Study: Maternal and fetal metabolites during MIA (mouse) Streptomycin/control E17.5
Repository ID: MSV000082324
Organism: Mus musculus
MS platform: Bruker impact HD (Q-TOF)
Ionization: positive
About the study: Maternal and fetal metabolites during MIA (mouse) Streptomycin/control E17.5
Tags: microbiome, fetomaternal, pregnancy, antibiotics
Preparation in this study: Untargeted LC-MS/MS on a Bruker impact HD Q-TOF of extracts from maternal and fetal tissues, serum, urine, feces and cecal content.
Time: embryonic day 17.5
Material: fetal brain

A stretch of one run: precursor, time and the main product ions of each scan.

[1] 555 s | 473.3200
85.106;6
95.088;5
123.112;6
205.056;6
249.070;29
272.024;5
305.099;5
305.132;36
317.025;5
361.197;53
362.200;9
417.254;52
419.265;5
448.489;6
462.742;5
470.412;7
471.332;23
473.320;100

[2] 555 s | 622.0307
157.124;11
206.146;5
215.169;6
235.162;9
243.942;7
245.940;5
285.956;5
289.942;6
329.966;6
331.956;7
351.959;6
413.981;9
475.997;6
540.002;14
557.980;6
619.370;8
620.382;7
622.030;100

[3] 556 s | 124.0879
99.948;5
100.006;12
104.036;8
109.959;8
115.959;3
124.089;100

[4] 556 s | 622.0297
206.139;5
230.926;5
236.167;5
264.186;5
269.941;4
274.928;6
393.967;9
477.948;4
477.982;4
503.710;4
529.838;4
540.015;10
557.975;8
558.024;4
581.746;4
592.005;5
620.362;6
622.031;100

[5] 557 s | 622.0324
117.097;4
187.172;4
195.151;5
254.988;4
264.270;5
287.951;5
289.933;4
317.111;6
327.949;4
393.961;5
475.991;13
477.970;4
558.015;5
589.402;5
618.373;5
619.369;13
620.357;6
622.032;100

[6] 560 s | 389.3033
136.932;6
137.135;7
168.054;9
184.086;9
210.098;5
279.162;6
304.985;4
331.212;11
341.349;7
347.682;12
347.829;3
353.282;6
364.820;5
370.301;7
386.811;8
387.199;21
387.321;5
389.303;100

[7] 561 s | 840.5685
155.010;10
184.073;80
341.309;14
651.535;22
652.537;33
653.537;20
653.569;34
653.736;10
654.551;21
655.569;100
656.568;67
657.594;11
836.593;9
836.633;8
837.545;10
838.552;15
838.621;11
840.572;40

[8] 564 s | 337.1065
115.965;6
123.045;9
139.142;8
151.112;7
159.079;6
183.048;7
237.145;9
279.174;9
308.875;5
317.288;5
321.328;11
337.108;100

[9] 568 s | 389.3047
80.950;3
81.070;4
133.104;6
164.114;2
177.040;3
184.079;5
184.898;5
217.085;7
245.050;4
324.899;4
341.182;3
342.746;6
370.266;4
387.154;4
387.206;15
387.354;5
389.306;100

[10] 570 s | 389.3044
86.097;2
135.005;3
149.031;4
167.977;4
184.074;3
203.161;3
235.897;2
258.114;4
274.123;2
304.824;2
318.910;2
331.220;2
350.240;2
364.796;3
386.892;2
387.199;15
387.381;3
389.305;100

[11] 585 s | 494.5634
82.018;4
84.053;3
95.086;3
115.963;3
171.118;3
189.004;3
190.912;3
195.005;3
203.182;4
221.061;3
286.842;4
334.039;3
336.896;3
373.194;3
462.444;3
464.244;3
472.736;5
494.568;100

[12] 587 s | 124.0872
115.962;7
124.088;100

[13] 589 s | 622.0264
166.051;5
171.027;4
191.963;5
242.939;4
243.939;4
287.954;5
316.951;5
329.940;5
331.945;6
371.963;5
413.983;8
458.683;5
469.757;7
540.001;10
619.342;10
619.452;6
620.366;8
622.028;100

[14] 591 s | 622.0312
117.090;5
121.031;5
162.900;5
199.036;4
269.941;8
297.133;6
391.880;4
394.967;5
408.006;4
540.002;11
545.470;6
558.016;5
573.492;5
618.409;5
618.877;5
619.357;14
619.404;11
622.029;100

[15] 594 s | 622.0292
185.033;5
185.956;4
201.062;4
211.903;4
212.919;6
247.939;7
274.947;5
306.944;4
311.941;5
335.939;4
413.978;5
475.991;6
477.985;7
619.373;18
619.421;4
619.470;6
620.384;5
622.029;100

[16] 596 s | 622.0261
87.040;7
181.955;7
184.076;12
245.935;9
251.184;6
257.108;9
274.953;7
312.361;6
455.990;7
476.003;8
476.993;7
477.984;7
515.324;7
558.010;7
619.356;8
620.372;18
620.421;8
622.027;100

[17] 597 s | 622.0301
157.122;6
166.127;5
289.945;5
329.947;6
349.965;5
369.932;5
373.966;10
375.957;6
393.944;6
413.970;7
455.981;12
475.996;5
539.985;7
558.028;8
573.368;5
618.416;7
619.357;21
622.027;100

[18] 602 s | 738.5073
125.001;4
133.101;5
135.117;4
184.075;94
185.078;10
203.182;9
237.223;5
311.261;21
330.270;4
361.278;4
597.490;100
598.493;31
599.492;8
734.573;17
735.455;9
735.574;31
736.589;6
738.504;51

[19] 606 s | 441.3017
82.075;6
144.035;4
153.023;4
185.011;6
241.078;4
251.020;5
281.103;4
293.151;5
296.958;5
335.051;6
339.186;6
357.200;8
357.232;5
383.337;5
422.241;6
422.774;4
439.290;4
441.298;100

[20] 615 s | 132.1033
86.096;100
88.008;23
98.012;9
100.014;19
106.017;15
109.022;14
110.105;8
111.024;74
112.019;18
115.965;25
116.971;9
117.958;7
121.025;13
132.106;71

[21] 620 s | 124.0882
115.965;10
124.088;100

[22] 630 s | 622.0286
123.082;7
137.101;6
190.974;7
209.091;5
233.170;7
245.934;7
246.921;7
269.937;6
393.986;7
540.016;6
545.203;6
557.815;6
573.362;8
619.368;34
620.348;10
620.423;6
620.481;6
622.029;100

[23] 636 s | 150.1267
88.077;7
111.148;9
132.055;5
132.105;5
135.105;13
150.129;100

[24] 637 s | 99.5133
92.951;56
97.007;100
98.007;43

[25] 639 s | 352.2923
86.096;9
124.997;4
152.102;4
166.069;5
167.067;4
184.049;6
184.075;100
185.079;4
224.176;4
264.272;69
265.276;13
315.741;5
335.270;4
343.030;4
343.288;14
343.789;11
344.292;8
350.237;4

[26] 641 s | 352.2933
82.064;9
86.098;4
88.032;4
124.999;4
184.074;100
185.076;5
187.079;5
256.265;11
262.249;6
264.270;69
265.270;9
307.147;4
308.271;7
312.324;4
322.266;4
343.291;25
343.791;9
344.072;4

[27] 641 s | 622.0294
125.991;6
145.085;6
168.080;4
229.112;4
356.216;4
435.973;4
455.981;4
475.979;4
477.993;5
532.368;4
540.010;10
558.036;4
573.373;5
618.574;4
618.915;4
619.367;27
620.378;5
622.033;100

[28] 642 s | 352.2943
98.985;5
99.115;3
107.047;3
109.019;3
125.000;15
154.967;4
168.983;4
184.075;100
185.078;11
210.138;4
235.202;4
240.241;8
262.310;4
264.270;52
265.278;6
331.166;4
343.289;11
350.201;4

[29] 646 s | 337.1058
81.070;8
118.875;10
224.881;7
230.074;6
280.113;8
281.239;8
296.113;9
319.096;8
319.194;11
321.319;16
325.925;9
335.148;8
335.181;5
335.233;10
337.104;100

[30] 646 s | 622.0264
95.084;5
125.994;5
152.984;6
220.001;5
244.928;6
246.924;5
248.922;7
289.944;13
311.950;5
356.228;6
419.228;5
477.989;5
516.310;5
540.001;16
573.356;5
619.368;24
620.364;6
622.032;100
